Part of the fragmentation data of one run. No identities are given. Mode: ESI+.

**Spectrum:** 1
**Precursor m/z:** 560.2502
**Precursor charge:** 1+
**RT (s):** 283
Peak m/z,Relative [%]
120.081,36.3
121.040,100.0
220.042,4.3
232.108,62.5
240.113,7.8
248.128,18.7
268.107,8.1
395.197,7.5

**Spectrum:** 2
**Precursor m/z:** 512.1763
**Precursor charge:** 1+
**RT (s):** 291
Peak m/z,Relative [%]
60.936,6.6
62.043,5.5
82.881,6.7
83.096,5.9
147.044,86.7
162.071,7.0
165.054,31.2
175.039,47.2
193.049,100.0
258.816,7.3
267.307,6.6
297.074,18.8
315.085,7.4
490.307,7.0
506.914,7.3
508.774,7.0

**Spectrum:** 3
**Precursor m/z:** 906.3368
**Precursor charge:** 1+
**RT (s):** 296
Peak m/z,Relative [%]
137.059,10.4
163.075,4.1
175.039,10.8
175.075,10.8
207.065,100.0
311.127,9.4
323.128,6.3
351.107,5.4
369.118,5.8

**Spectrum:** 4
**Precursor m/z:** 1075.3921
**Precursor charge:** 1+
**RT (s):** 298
Peak m/z,Relative [%]
134.901,5.3
137.060,10.2
144.081,20.5
175.039,11.9
207.065,100.0
217.098,26.8
311.129,13.4
351.109,9.5
440.188,6.9
498.192,21.2
515.217,14.5
528.202,20.5
545.227,9.7
729.915,5.8
745.896,7.7
913.336,6.9
930.647,5.9
1054.725,6.0

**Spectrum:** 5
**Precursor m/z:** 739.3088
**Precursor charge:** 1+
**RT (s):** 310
Peak m/z,Relative [%]
82.878,4.4
104.920,4.7
129.055,6.8
136.076,4.2
175.039,8.5
207.065,100.0
209.153,34.8
224.816,4.2
253.195,17.1
271.205,10.3
369.122,8.8
369.174,12.4
417.200,4.2
515.231,51.5
551.094,5.6
659.347,20.5

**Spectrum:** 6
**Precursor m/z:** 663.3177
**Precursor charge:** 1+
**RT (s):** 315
Peak m/z,Relative [%]
58.066,8.2
60.082,10.6
82.876,5.0
120.081,13.9
131.049,9.3
189.804,4.9
276.101,6.5
337.683,9.5
604.246,15.0
635.324,9.7
663.317,100.0

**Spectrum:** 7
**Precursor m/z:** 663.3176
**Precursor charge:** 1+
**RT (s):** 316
Peak m/z,Relative [%]
60.082,14.1
66.016,6.1
120.081,7.4
135.986,5.8
163.842,6.2
209.171,6.7
270.113,8.8
309.123,13.6
604.246,7.2
616.675,7.5
663.316,100.0

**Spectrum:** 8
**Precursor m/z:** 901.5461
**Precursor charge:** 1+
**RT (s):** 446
Peak m/z,Relative [%]
563.228,79.4
579.257,5.4
605.236,10.1
622.242,27.9
623.249,100.0
901.542,11.7

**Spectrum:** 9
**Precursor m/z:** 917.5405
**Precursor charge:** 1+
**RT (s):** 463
Peak m/z,Relative [%]
69.071,4.2
517.224,16.3
523.233,6.4
535.236,10.7
551.228,18.2
552.236,34.8
561.213,16.5
579.222,26.1
593.238,4.6
595.254,16.2
607.218,7.8
611.247,14.0
620.225,8.0
621.232,42.1
638.232,7.8
639.243,100.0
899.530,12.3
917.549,8.6

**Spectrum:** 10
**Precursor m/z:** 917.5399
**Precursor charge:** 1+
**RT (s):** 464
Peak m/z,Relative [%]
517.225,17.9
535.233,11.1
551.227,17.8
552.235,31.0
561.210,14.6
579.223,28.8
589.209,5.3
593.246,4.2
595.254,15.6
607.221,5.2
611.248,12.0
620.226,7.6
621.233,43.1
638.234,8.7
639.244,100.0
745.899,4.2
899.532,11.2
917.536,10.5

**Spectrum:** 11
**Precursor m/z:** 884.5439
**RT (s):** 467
Peak m/z,Relative [%]
473.197,3.2
474.205,4.5
506.230,2.5
517.220,3.2
530.232,2.0
533.217,18.0
534.224,7.9
545.218,32.3
546.222,1.7
547.234,12.6
562.256,7.3
574.223,4.1
605.239,36.4
606.246,28.3
607.255,6.8
852.513,7.3
884.543,100.0

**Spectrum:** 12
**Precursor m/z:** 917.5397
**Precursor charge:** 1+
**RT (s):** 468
Peak m/z,Relative [%]
517.221,12.9
523.231,4.3
535.234,8.7
551.228,20.9
552.236,28.5
561.211,15.9
579.221,24.8
595.257,13.8
607.224,4.4
611.251,12.0
620.228,7.0
621.234,42.6
638.228,9.9
639.244,100.0
889.540,4.1
899.533,16.1
917.529,13.0

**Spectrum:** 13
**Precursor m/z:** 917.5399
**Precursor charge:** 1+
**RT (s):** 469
Peak m/z,Relative [%]
517.223,16.8
535.237,10.5
551.226,19.9
552.236,40.2
561.213,17.5
579.221,26.6
595.255,16.3
607.233,5.9
611.251,15.9
620.225,7.5
621.233,48.3
638.233,8.2
639.243,100.0
899.534,13.7
917.534,9.7

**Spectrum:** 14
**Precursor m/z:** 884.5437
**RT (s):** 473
Peak m/z,Relative [%]
473.199,4.6
474.204,2.4
506.231,3.2
517.222,2.8
530.229,2.9
533.217,18.6
534.225,8.4
545.218,35.5
546.226,2.8
547.233,10.4
562.258,8.8
574.222,3.6
605.239,37.7
606.245,29.9
607.255,4.9
852.517,9.2
884.543,100.0

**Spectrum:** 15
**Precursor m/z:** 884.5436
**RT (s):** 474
Peak m/z,Relative [%]
473.198,3.6
474.203,3.5
500.220,1.8
506.232,2.7
517.225,3.5
530.230,2.6
533.217,19.3
534.223,8.8
545.218,41.8
546.222,2.4
547.233,14.0
562.258,7.5
574.221,5.3
605.239,39.0
606.246,30.8
607.254,6.6
852.519,7.7
884.543,100.0

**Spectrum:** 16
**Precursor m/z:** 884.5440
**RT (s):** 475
Peak m/z,Relative [%]
473.195,3.0
474.202,3.3
506.230,2.6
517.224,4.0
530.233,2.3
533.218,18.5
534.225,9.5
545.218,34.2
546.224,3.2
547.233,11.0
562.257,6.3
573.211,1.5
574.223,3.6
605.239,37.0
606.246,30.1
607.253,4.0
852.515,8.1
884.543,100.0

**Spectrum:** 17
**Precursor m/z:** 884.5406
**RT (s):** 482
Peak m/z,Relative [%]
133.086,3.4
277.216,3.6
473.196,2.8
474.204,3.3
517.222,3.1
530.229,2.7
533.218,20.3
534.225,9.9
545.218,34.6
546.224,2.7
547.234,11.7
562.257,6.6
574.222,4.4
605.239,37.3
606.246,27.9
607.253,4.6
852.517,6.7
884.543,100.0

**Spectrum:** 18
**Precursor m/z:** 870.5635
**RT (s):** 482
Peak m/z,Relative [%]
459.217,2.8
460.225,1.8
492.251,1.6
516.249,1.0
519.238,8.3
520.246,6.1
531.238,8.4
533.253,6.7
534.256,4.0
548.278,4.6
560.240,1.5
591.259,11.0
592.266,24.1
593.274,10.2
594.278,8.7
838.533,2.9
870.562,100.0

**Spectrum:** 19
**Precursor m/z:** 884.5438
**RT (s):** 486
Peak m/z,Relative [%]
473.199,3.1
474.204,2.8
506.231,2.5
517.222,3.5
530.230,2.5
533.218,17.2
534.226,7.8
545.218,34.6
546.227,2.6
547.234,10.0
562.258,5.9
574.220,4.4
605.239,37.1
606.246,25.7
607.254,3.7
852.517,7.5
884.543,100.0

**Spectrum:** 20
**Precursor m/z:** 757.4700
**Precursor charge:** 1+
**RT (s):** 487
Peak m/z,Relative [%]
184.073,100.0
185.077,13.4
757.466,33.1

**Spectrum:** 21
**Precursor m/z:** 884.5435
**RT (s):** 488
Peak m/z,Relative [%]
473.198,2.1
474.206,3.3
506.231,1.7
517.221,2.9
530.231,1.8
533.218,17.1
534.225,7.9
545.218,35.5
546.224,1.8
547.234,8.6
562.257,6.8
573.213,1.5
574.219,4.2
605.239,33.2
606.246,24.9
607.252,4.2
852.517,7.4
884.543,100.0

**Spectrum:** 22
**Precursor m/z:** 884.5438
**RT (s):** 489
Peak m/z,Relative [%]
473.196,2.7
474.204,2.7
506.231,2.6
517.221,3.5
530.232,2.5
533.217,16.2
534.224,8.1
545.218,35.9
546.224,2.5
547.233,10.8
562.257,7.1
574.217,3.9
605.239,35.0
606.246,25.3
607.253,4.1
852.514,6.9
884.543,100.0

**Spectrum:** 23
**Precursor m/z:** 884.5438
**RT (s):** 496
Peak m/z,Relative [%]
473.196,2.7
474.206,3.3
506.231,1.6
517.222,2.9
530.228,1.6
533.217,19.8
534.224,8.7
545.218,36.8
546.222,2.5
547.234,11.7
562.256,7.2
574.219,3.8
605.239,33.9
606.246,28.2
607.253,4.6
852.516,6.8
884.543,100.0

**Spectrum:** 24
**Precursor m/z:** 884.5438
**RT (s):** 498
Peak m/z,Relative [%]
473.197,2.5
474.202,3.4
506.230,2.4
517.228,3.0
530.230,2.8
533.218,17.7
534.225,7.9
545.218,31.9
546.222,3.0
547.234,10.9
562.257,8.2
573.212,1.4
574.221,4.3
605.239,34.4
606.247,26.0
607.253,5.1
852.515,7.2
884.543,100.0

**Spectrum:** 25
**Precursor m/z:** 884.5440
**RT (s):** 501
Peak m/z,Relative [%]
473.194,2.7
474.201,3.2
506.231,2.3
517.224,3.1
530.229,2.3
533.218,18.0
534.225,8.2
545.218,33.9
546.223,2.5
547.233,11.3
562.257,5.8
573.212,1.9
574.219,4.2
605.239,35.3
606.246,26.4
607.254,5.1
852.520,6.1
884.543,100.0

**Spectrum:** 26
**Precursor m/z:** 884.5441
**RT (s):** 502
Peak m/z,Relative [%]
473.195,3.2
474.204,2.9
506.230,2.6
517.225,2.9
530.231,2.3
533.218,17.7
534.225,8.9
545.218,31.5
546.222,2.0
547.234,10.9
562.258,7.8
574.221,4.4
605.239,35.1
606.246,26.4
607.252,4.3
852.515,6.0
884.543,100.0

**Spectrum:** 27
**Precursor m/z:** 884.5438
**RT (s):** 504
Peak m/z,Relative [%]
473.197,3.2
474.206,3.8
506.229,3.2
517.225,2.7
530.232,2.3
533.217,17.7
534.224,8.3
545.218,33.7
546.222,1.8
547.234,8.7
562.257,6.6
574.220,4.6
605.239,34.8
606.246,26.5
607.255,4.7
852.517,7.1
884.543,100.0

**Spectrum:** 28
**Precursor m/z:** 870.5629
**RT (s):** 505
Peak m/z,Relative [%]
184.073,1.4
459.219,2.0
460.225,1.6
492.250,1.5
516.248,1.1
519.239,6.8
520.246,4.4
531.237,6.8
533.254,4.6
534.259,3.2
548.278,3.9
591.260,9.1
592.266,22.1
593.273,10.8
594.278,8.6
745.983,1.3
838.536,1.6
870.562,100.0

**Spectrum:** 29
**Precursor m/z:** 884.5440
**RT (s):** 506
Peak m/z,Relative [%]
473.196,2.6
474.206,3.8
506.230,3.0
517.226,2.8
530.230,2.4
533.218,20.2
534.224,8.5
545.218,35.4
546.223,2.5
547.234,11.8
562.256,6.6
574.222,4.0
605.239,34.4
606.246,27.1
607.254,5.2
852.519,7.6
884.543,100.0

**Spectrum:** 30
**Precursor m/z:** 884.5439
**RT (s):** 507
Peak m/z,Relative [%]
473.196,3.1
474.206,4.2
506.231,2.7
517.224,3.1
530.230,3.1
533.218,20.1
534.223,9.4
545.218,36.4
546.225,2.5
547.234,12.5
562.258,7.5
573.212,2.0
574.219,4.5
605.239,36.7
606.245,29.8
607.254,6.3
852.519,7.3
884.543,100.0

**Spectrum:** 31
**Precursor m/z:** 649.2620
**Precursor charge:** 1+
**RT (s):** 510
Peak m/z,Relative [%]
113.964,4.3
211.931,11.6
469.242,11.7
487.250,100.0
505.258,21.3
510.264,4.9
528.278,8.4
549.198,12.0
567.206,64.5
585.217,38.4
608.233,5.8

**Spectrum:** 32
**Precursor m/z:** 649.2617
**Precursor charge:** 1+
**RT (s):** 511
Peak m/z,Relative [%]
113.964,5.5
211.931,9.7
469.239,14.0
487.250,100.0
505.264,22.0
510.266,6.4
528.275,6.5
549.198,9.9
567.207,50.0
585.219,31.5
608.233,6.4

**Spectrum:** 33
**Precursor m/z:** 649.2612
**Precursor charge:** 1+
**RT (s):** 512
Peak m/z,Relative [%]
113.964,6.2
211.931,8.0
469.242,19.2
487.250,100.0
505.259,24.1
510.264,7.5
528.276,5.8
549.198,10.7
567.206,59.8
585.217,35.8
608.229,4.9

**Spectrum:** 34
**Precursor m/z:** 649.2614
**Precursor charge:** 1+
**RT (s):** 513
Peak m/z,Relative [%]
113.964,5.6
211.931,11.3
253.194,5.2
469.241,19.7
487.250,100.0
505.261,23.0
510.264,6.8
528.277,5.5
549.197,13.1
567.206,53.5
585.218,36.5
608.230,5.3

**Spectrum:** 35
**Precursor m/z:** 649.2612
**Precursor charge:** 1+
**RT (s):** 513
Peak m/z,Relative [%]
113.964,6.5
211.931,8.6
253.195,4.8
469.240,17.5
487.250,100.0
505.261,21.5
510.264,8.4
528.281,8.7
549.197,7.9
567.207,54.9
585.217,34.1
608.234,7.3

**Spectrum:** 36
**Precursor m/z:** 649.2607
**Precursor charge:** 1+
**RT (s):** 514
Peak m/z,Relative [%]
113.964,7.2
211.931,9.5
253.195,4.9
397.311,4.1
469.240,19.8
487.250,100.0
505.261,24.2
510.266,4.8
528.277,8.6
549.193,9.7
567.207,63.4
585.218,39.4
608.235,5.9

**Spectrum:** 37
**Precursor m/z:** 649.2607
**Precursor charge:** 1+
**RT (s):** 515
Peak m/z,Relative [%]
113.964,5.9
211.931,10.7
397.311,4.2
469.238,17.0
487.250,100.0
505.260,28.4
510.266,6.8
528.276,8.1
549.195,8.9
567.207,60.2
585.218,39.4
608.234,6.2

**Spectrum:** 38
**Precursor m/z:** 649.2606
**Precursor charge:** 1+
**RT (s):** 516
Peak m/z,Relative [%]
113.964,4.3
211.931,9.5
253.194,5.5
469.242,15.2
487.250,100.0
505.261,24.0
510.265,6.2
528.276,5.6
549.197,10.2
567.207,60.2
585.217,38.0
608.235,5.3

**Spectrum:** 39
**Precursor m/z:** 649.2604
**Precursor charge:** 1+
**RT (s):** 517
Peak m/z,Relative [%]
113.964,6.5
211.931,11.5
253.195,4.3
397.312,4.4
469.242,18.2
487.250,100.0
505.261,22.7
510.266,4.7
528.276,6.7
549.193,10.5
567.207,54.7
585.218,40.0
608.233,6.4

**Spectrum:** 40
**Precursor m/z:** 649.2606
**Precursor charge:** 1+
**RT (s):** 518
Peak m/z,Relative [%]
113.964,8.6
211.931,10.5
253.194,4.4
397.309,4.5
469.240,25.2
487.250,100.0
505.259,27.9
510.268,7.8
528.275,7.4
549.194,14.3
567.207,59.5
585.218,44.2
608.234,8.4

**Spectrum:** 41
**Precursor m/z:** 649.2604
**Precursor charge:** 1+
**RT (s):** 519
Peak m/z,Relative [%]
211.931,11.2
397.309,4.3
469.241,20.7
487.250,100.0
505.262,26.6
510.264,6.9
528.277,6.5
549.194,11.2
567.207,51.6
585.218,34.7
608.234,6.4

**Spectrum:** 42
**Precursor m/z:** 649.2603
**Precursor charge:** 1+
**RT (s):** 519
Peak m/z,Relative [%]
211.931,10.1
469.238,19.8
487.250,100.0
505.260,21.5
510.262,6.2
528.277,8.3
549.196,11.5
567.207,64.7
585.218,41.5
608.237,6.7

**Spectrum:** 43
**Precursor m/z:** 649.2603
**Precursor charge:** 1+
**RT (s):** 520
Peak m/z,Relative [%]
211.931,12.3
337.724,8.1
337.761,6.2
469.239,20.9
487.250,100.0
505.259,20.0
510.270,5.5
528.279,6.9
549.195,15.4
567.207,50.3
585.217,39.9

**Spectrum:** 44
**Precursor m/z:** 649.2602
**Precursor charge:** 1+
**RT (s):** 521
Peak m/z,Relative [%]
113.963,5.5
211.930,9.0
337.723,9.3
337.761,7.5
397.307,4.4
469.239,13.4
487.250,100.0
505.262,24.9
510.265,7.9
528.275,7.0
549.195,7.9
567.208,50.8
585.215,29.0
608.237,6.2

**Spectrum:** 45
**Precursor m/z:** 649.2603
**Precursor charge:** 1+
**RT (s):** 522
Peak m/z,Relative [%]
113.964,5.7
211.931,4.0
469.242,19.3
487.250,100.0
505.260,31.0
528.277,5.5
567.207,46.3
585.217,35.3
608.236,6.0

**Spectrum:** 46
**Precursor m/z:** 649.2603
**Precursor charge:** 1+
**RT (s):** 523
Peak m/z,Relative [%]
113.964,5.3
127.890,4.3
137.173,4.6
211.931,10.2
221.859,5.3
263.125,4.8
337.722,8.9
337.758,10.5
469.240,17.6
487.142,5.8
487.250,100.0
505.258,27.3
549.196,14.0
567.210,47.4
585.215,38.2
608.235,8.1

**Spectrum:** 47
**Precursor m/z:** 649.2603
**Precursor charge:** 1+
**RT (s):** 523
Peak m/z,Relative [%]
95.886,5.7
211.931,11.3
314.265,6.4
337.702,15.9
337.739,17.8
337.799,7.4
469.240,20.8
487.249,100.0
505.262,26.2
549.190,9.8
567.207,57.2
585.218,47.6

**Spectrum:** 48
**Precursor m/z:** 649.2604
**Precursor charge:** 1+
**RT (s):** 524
Peak m/z,Relative [%]
113.964,9.5
231.948,7.7
316.229,6.7
337.722,12.4
337.759,13.3
392.108,6.4
428.112,7.0
469.239,9.6
487.251,100.0
505.262,23.6
549.195,11.9
567.208,49.7
585.215,34.4

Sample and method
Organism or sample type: Squamellaria kajewskii
Acquired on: Orbitrap Fusion
This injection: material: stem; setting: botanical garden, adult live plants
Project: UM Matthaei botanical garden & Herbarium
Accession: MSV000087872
